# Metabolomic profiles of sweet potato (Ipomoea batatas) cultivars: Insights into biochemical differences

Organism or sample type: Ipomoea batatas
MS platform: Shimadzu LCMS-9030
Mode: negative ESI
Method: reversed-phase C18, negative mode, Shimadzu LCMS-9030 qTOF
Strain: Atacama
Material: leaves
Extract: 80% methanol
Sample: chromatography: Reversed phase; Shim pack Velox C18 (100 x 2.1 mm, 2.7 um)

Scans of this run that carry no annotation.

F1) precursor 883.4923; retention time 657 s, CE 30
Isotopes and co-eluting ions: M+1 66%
815.5002	999

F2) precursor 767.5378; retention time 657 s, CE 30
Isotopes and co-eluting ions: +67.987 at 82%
165.2404	135
255.2346	430
767.5353	999

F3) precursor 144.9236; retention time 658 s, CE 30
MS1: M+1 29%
100.9329	999

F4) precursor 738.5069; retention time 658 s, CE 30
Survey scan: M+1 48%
279.2331	999
738.5097	544

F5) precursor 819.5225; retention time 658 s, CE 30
277.2155	999

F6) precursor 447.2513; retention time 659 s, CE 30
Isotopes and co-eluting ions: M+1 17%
279.2330	999

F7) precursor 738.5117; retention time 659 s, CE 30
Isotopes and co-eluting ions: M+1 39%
279.2335	999
738.5047	285

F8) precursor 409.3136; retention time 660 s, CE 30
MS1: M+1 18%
335.2402	181
409.3116	999

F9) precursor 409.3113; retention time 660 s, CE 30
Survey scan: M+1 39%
335.2405	86
409.3110	999

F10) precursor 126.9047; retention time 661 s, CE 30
126.9053	999

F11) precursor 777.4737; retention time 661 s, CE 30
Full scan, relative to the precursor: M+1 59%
166.6567	119
279.2341	999
709.4818	653

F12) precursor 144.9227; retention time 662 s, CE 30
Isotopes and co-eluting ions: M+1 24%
100.9332	999

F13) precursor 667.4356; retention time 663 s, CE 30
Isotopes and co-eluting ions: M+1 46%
152.9949	999
431.2199	795

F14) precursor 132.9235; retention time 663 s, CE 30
132.6018	999

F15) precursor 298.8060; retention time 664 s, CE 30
126.9046	999

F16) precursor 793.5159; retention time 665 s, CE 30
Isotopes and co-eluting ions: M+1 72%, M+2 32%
317.2006	41
793.5176	999

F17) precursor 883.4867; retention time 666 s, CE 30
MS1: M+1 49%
163.0273	51
815.4990	999

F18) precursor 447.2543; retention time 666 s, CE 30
279.2328	999

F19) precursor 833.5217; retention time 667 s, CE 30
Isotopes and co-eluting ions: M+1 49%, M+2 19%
833.5200	999

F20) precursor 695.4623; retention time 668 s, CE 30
279.2315	999
415.2262	556
416.2378	261

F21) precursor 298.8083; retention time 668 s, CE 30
126.9046	999

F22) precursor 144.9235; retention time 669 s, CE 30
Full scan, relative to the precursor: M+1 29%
100.9331	999

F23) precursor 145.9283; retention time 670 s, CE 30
101.9327	999

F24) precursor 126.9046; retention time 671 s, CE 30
126.9046	999

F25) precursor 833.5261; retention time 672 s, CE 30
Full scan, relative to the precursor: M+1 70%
833.5170	999

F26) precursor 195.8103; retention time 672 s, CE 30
160.8432	999

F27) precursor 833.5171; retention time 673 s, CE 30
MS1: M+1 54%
146.6740	61
609.5977	82
833.5242	999

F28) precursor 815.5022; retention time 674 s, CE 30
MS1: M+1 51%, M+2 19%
815.5017	999

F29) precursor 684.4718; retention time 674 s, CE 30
277.2193	999

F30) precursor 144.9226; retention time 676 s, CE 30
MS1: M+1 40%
100.9328	999
